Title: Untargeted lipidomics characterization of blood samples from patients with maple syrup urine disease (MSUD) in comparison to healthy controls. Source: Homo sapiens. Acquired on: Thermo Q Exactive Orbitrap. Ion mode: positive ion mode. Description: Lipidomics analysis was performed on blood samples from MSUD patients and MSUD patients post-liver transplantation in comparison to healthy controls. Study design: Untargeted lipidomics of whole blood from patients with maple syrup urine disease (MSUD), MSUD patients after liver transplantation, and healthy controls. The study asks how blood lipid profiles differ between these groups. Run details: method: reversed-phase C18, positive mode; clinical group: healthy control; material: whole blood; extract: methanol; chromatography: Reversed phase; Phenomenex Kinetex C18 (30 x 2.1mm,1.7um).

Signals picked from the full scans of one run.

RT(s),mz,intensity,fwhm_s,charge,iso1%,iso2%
13,262.1652,4.7e5,4,-,-,-
13,248.1482,3.6e5,4,-,-,-
13,172.1335,3.6e5,4,-,-,-
15,170.0330,3.6e6,5,-,-,-
15,175.0020,3.4e6,5,-,-,-
15,132.1022,2.2e6,6,-,-,-
15,268.8317,1.7e6,4,-,-,-
15,270.8290,1.5e6,4,-,-,-
15,207.0147,1.3e6,5,-,-,-
15,166.0846,1.3e6,4,-,-,-
15,222.9885,1.2e6,5,-,-,-
15,140.0685,1.1e6,4,-,-,-
15,192.0149,8.7e5,5,-,-,-
15,180.9042,7.8e5,6,-,-,-
15,424.9665,7.1e5,7,-,-,-
15,201.9340,6.8e5,4,-,-,-
15,152.0224,6.7e5,5,-,-,-
15,150.9771,6.5e5,5,-,-,-
15,428.9363,6.2e5,6,-,-,-
15,208.9728,3.2e5,6,-,-,-
16,292.8759,5.9e6,5,1,4,55
16,182.0581,4.3e6,5,1,7,-
16,156.0424,4.0e6,5,-,-,-
16,196.8781,2.1e6,10,-,-,-
16,276.9021,2.0e6,6,-,-,-
16,285.1002,1.9e6,5,-,-,-
16,166.9510,1.4e6,6,-,-,-
16,208.0139,1.2e6,5,-,-,-
16,200.0686,1.1e6,6,-,-,-
16,278.8995,1.1e6,5,-,-,-
16,268.9986,1.0e6,10,-,-,-
16,212.9579,9.9e5,5,-,-,-
16,207.9888,9.6e5,5,-,-,-
16,260.9283,8.8e5,5,-,-,-
16,241.9982,7.4e5,5,-,-,-
16,374.8791,7.3e5,5,-,-,-
16,192.0399,6.9e5,4,-,-,-
16,279.1108,6.2e5,4,-,-,-
16,165.9670,5.3e5,5,-,-,-
16,193.9983,5.2e5,5,-,-,-
16,448.8126,4.9e5,4,-,-,-
16,378.2156,4.9e5,5,-,-,-
16,174.8961,4.8e5,10,-,-,-
16,191.9825,4.8e5,5,-,-,-
16,296.8713,4.8e5,6,-,-,-
16,546.7891,4.5e5,4,-,-,-
16,464.7858,4.3e5,5,-,-,-
16,358.9049,4.3e5,5,-,-,-
16,548.7867,4.3e5,4,-,-,-
16,226.0244,4.2e5,6,-,-,-
16,450.8095,4.0e5,4,-,-,-
16,466.7830,4.0e5,5,-,-,-
16,376.8762,4.0e5,6,-,-,-
16,372.0202,3.9e5,5,-,-,-
16,440.9084,3.9e5,5,-,-,-
17,284.9725,6.2e6,6,1,6,7
17,382.9495,4.8e6,7,1,9,16
17,202.9694,4.3e6,7,1,5,7
17,212.8520,2.4e6,10,-,-,-
17,308.8498,2.3e6,6,-,-,-
17,464.9527,2.2e6,6,1,11,18
17,570.8331,1.9e6,6,1,9,52
17,488.8301,1.7e6,6,1,10,69
17,472.8562,1.7e6,6,-,-,-
17,586.8070,1.6e6,5,-,-,-
17,274.9097,1.4e6,5,-,-,-
17,310.8473,1.4e6,6,-,-,-
17,366.9757,1.2e6,6,-,-,-
17,588.8049,1.1e6,5,-,-,-
17,474.8536,1.0e6,6,-,-,-
17,554.8593,1.0e6,6,-,-,-
17,668.8097,1.0e6,5,-,-,-
17,456.8821,9.8e5,5,-,-,-
17,186.9955,9.6e5,9,-,-,-
17,652.8358,8.8e5,5,-,-,-
17,258.9359,8.5e5,5,-,-,-
17,390.8529,8.3e5,6,-,-,-
17,750.8129,7.5e5,5,-,-,-
17,670.8088,7.4e5,5,-,-,-
17,504.8039,7.2e5,5,-,-,-
17,556.8573,7.1e5,6,-,-,-
17,546.9557,6.3e5,5,-,-,-
17,458.8797,6.0e5,5,-,-,-
17,538.8855,5.9e5,5,-,-,-
17,330.9571,5.5e5,5,-,-,-
17,752.8111,5.4e5,4,-,-,-
17,448.9787,5.4e5,5,-,-,-
17,654.8353,5.4e5,5,-,-,-
17,766.7862,5.3e5,5,-,-,-
17,346.9310,5.3e5,5,-,-,-
17,214.8501,5.0e5,10,-,-,-
17,392.8503,4.9e5,6,-,-,-
17,686.7829,4.9e5,5,-,-,-
17,768.7854,4.5e5,5,-,-,-
17,848.7897,4.3e5,5,-,-,-
17,406.8269,4.0e5,5,-,-,-
17,864.7630,4.0e5,5,-,-,-
17,734.8382,3.9e5,5,-,-,-
17,144.9275,3.9e5,5,-,-,-
17,564.7603,3.6e5,5,-,-,-
